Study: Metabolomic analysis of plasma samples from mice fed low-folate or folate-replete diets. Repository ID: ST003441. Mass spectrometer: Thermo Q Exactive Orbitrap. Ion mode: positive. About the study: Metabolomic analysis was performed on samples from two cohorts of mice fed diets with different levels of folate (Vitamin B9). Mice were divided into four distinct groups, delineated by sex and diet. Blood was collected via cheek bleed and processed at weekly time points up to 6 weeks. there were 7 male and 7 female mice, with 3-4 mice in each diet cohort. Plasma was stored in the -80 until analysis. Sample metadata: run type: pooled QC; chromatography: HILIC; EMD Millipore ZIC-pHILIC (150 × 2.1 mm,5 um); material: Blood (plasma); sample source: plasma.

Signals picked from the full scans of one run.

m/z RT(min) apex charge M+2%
124.024 9.03 3.8e5 - -
383.103 9.03 2.0e5 - -
892.859 9.05 5.4e5 - -
111.055 9.05 3.8e5 - -
374.091 9.05 3.4e5 - -
601.193 9.05 2.2e5 - -
873.628 9.06 8.4e5 - -
117.076 9.06 5.8e5 - -
114.055 9.06 4.2e5 - -
93.045 9.06 3.7e5 - -
90.033 9.06 2.3e5 - -
83.060 9.08 8.4e5 - -
252.078 9.08 6.9e5 - -
783.882 9.08 5.4e5 - -
457.171 9.08 4.2e5 - -
165.095 9.08 4.0e5 - -
433.331 9.08 2.8e5 - -
117.082 9.08 2.8e5 - -
782.673 9.08 2.6e5 - -
186.124 9.08 2.1e5 - -
186.106 9.10 7.1e5 - -
803.467 9.10 6.7e5 - -
184.045 9.10 4.8e5 - -
893.432 9.10 4.2e5 - -
203.061 9.10 3.0e5 - -
200.044 9.10 2.9e5 - -
263.061 9.10 2.5e5 - -
88.060 9.10 2.3e5 - -
803.231 9.12 5.4e5 - -
165.051 9.12 4.3e5 - -
221.063 9.12 4.0e5 - -
813.617 9.12 3.3e5 - -
579.150 9.12 3.2e5 - -
182.081 9.12 2.1e5 - -
202.180 9.12 2.1e5 - -
143.019 9.14 7.7e5 - -
873.227 9.14 6.6e5 - -
391.090 9.14 5.8e5 - -
675.137 9.14 4.8e5 - -
282.087 9.14 4.2e5 - -
435.057 9.14 3.9e5 - -
487.089 9.14 3.5e5 - -
603.192 9.14 2.3e5 - -
469.079 9.16 1.0e6 - -
419.080 9.16 1.0e6 - -
180.087 9.16 9.9e5 - -
383.115 9.16 9.5e5 - -
219.026 9.16 8.0e5 - -
247.129 9.16 6.5e5 - -
323.000 9.16 6.5e5 - -
743.640 9.16 5.2e5 - -
368.135 9.16 3.2e5 - -
308.091 9.16 3.2e5 - -
468.082 9.16 2.9e5 - -
439.210 9.16 2.5e5 - -
150.027 9.16 2.3e5 - -
87.399 9.16 1.7e5 - -
893.003 9.18 7.8e5 - -
301.074 9.18 7.6e5 - -
212.106 9.18 7.4e5 - -
212.084 9.18 7.1e5 - -
323.094 9.18 5.5e5 - -
145.050 9.18 4.4e5 - -
85.028 9.18 4.2e5 - -
892.717 9.18 4.2e5 - -
291.118 9.18 3.9e5 - -
276.074 9.18 3.4e5 - -
297.003 9.18 3.4e5 - -
333.098 9.18 3.3e5 - -
212.081 9.18 3.1e5 - -
215.094 9.18 3.1e5 - -
239.017 9.18 2.9e5 - -
910.264 9.18 2.8e5 - -
127.039 9.18 2.8e5 - -
323.082 9.18 2.6e5 - -
291.640 9.18 2.5e5 - -
836.606 9.18 2.4e5 - -
657.127 9.18 2.3e5 - -
853.494 9.20 6.2e5 - -
144.066 9.20 5.0e5 - -
421.076 9.20 4.9e5 - -
803.407 9.20 4.8e5 - -
249.144 9.20 4.6e5 - -
663.797 9.20 4.5e5 - -
294.207 9.20 4.2e5 - -
155.107 9.20 3.4e5 - -
212.014 9.20 3.0e5 - -
290.075 9.20 2.8e5 - -
482.134 9.20 2.5e5 - -
345.077 9.20 2.3e5 - -
403.014 9.20 2.0e5 - -
970.253 9.22 9.4e5 - -
762.589 9.22 5.0e5 - -
708.278 9.22 4.5e5 - -
286.151 9.22 3.8e5 - -
302.134 9.22 3.2e5 - -
398.058 9.22 3.0e5 - -
586.403 9.22 2.6e5 - -
331.111 9.24 9.9e5 - -
154.100 9.24 4.0e5 - -
515.189 9.24 3.1e5 - -
989.035 9.24 2.7e5 - -
782.936 9.24 2.4e5 - -
734.568 9.24 2.1e5 - -
357.107 9.26 8.1e5 - -
147.122 9.26 7.0e5 - -
349.109 9.26 5.8e5 - -
161.092 9.26 4.8e5 - -
130.041 9.26 3.9e5 - -
147.066 9.26 3.6e5 - -
708.324 9.28 7.7e5 - -
337.097 9.28 6.0e5 - -
191.040 9.30 9.7e5 - -
315.114 9.30 9.4e5 - -
147.029 9.30 9.4e5 - -
853.368 9.30 5.2e5 - -
708.420 9.30 4.9e5 - -
130.037 9.30 3.4e5 - -
988.811 9.30 3.3e5 - -
970.030 9.30 3.1e5 - -
147.088 9.30 2.7e5 - -
172.116 9.30 2.6e5 - -
367.164 9.30 2.6e5 - -
676.083 9.32 8.5e5 - -
130.043 9.32 7.6e5 - -
970.808 9.32 7.1e5 - -
676.128 9.32 6.0e5 - -
147.068 9.32 5.9e5 - -
440.205 9.32 4.0e5 - -
177.123 9.33 7.5e5 - -
110.027 9.33 6.3e5 - -
315.127 9.33 4.9e5 - -
225.054 9.33 4.5e5 - -
853.307 9.33 3.9e5 - -
316.055 9.33 3.0e5 - -
329.005 9.33 2.8e5 - -
758.885 9.33 2.6e5 - -
131.047 9.35 1.1e6 - -
294.060 9.35 6.9e5 - -
440.129 9.35 3.1e5 - -
140.118 9.35 2.6e5 - -
419.087 9.35 2.2e5 - -
358.164 9.37 1.0e6 - -
173.092 9.37 1.0e6 - -
311.123 9.37 9.6e5 - -
293.145 9.37 8.4e5 - -
853.496 9.37 4.7e5 - -
420.015 9.37 3.5e5 - -
85.052 9.37 2.8e5 - -
148.060 9.37 2.6e5 - -
127.087 9.39 3.2e5 - -
112.039 9.39 2.7e5 - -
100.076 9.39 2.1e5 - -
127.021 9.39 2.1e5 - -
803.407 9.41 8.6e5 - -
708.181 9.41 7.1e5 - -
708.228 9.41 6.6e5 - -
522.120 9.41 5.4e5 - -
294.988 9.41 2.7e5 - -
419.074 9.41 2.1e5 - -
646.732 9.43 6.7e5 - -
783.631 9.43 3.4e5 - -
207.124 9.43 1.8e5 - -
180.087 9.43 1.7e5 - -
523.049 9.45 9.3e5 - -
108.011 9.45 5.6e5 - -
152.128 9.45 2.8e5 - -
783.880 9.45 2.7e5 - -
145.050 9.45 2.2e5 - -
127.039 9.45 2.1e5 - -
325.113 9.45 1.9e5 - -
360.150 9.47 6.4e5 - -
338.155 9.47 5.7e5 - -
853.558 9.47 5.4e5 - -
167.048 9.47 5.4e5 - -
626.079 9.47 3.8e5 - -
706.989 9.47 3.3e5 - -
366.108 9.47 2.8e5 - -
314.032 9.47 1.9e5 - -
508.105 9.47 1.6e5 - -
398.033 9.49 7.8e5 - -
501.066 9.49 5.8e5 - -
376.051 9.49 2.8e5 - -
127.021 9.51 3.4e5 - -
646.776 9.51 3.0e5 - -
161.128 9.51 3.0e5 - -
381.079 9.51 2.7e5 - -
273.006 9.51 1.7e5 - -
87.055 9.53 6.4e5 - -
219.134 9.53 4.3e5 - -
126.026 9.53 3.5e5 - -
676.264 9.53 3.1e5 - -
116.034 9.53 2.9e5 - -
186.124 9.53 2.0e5 - -
873.130 9.53 1.7e5 - -
318.129 9.53 1.4e5 - -
148.004 9.55 1.1e6 - -
295.095 9.55 3.4e5 - -
398.020 9.55 3.4e5 - -
743.741 9.55 2.4e5 - -
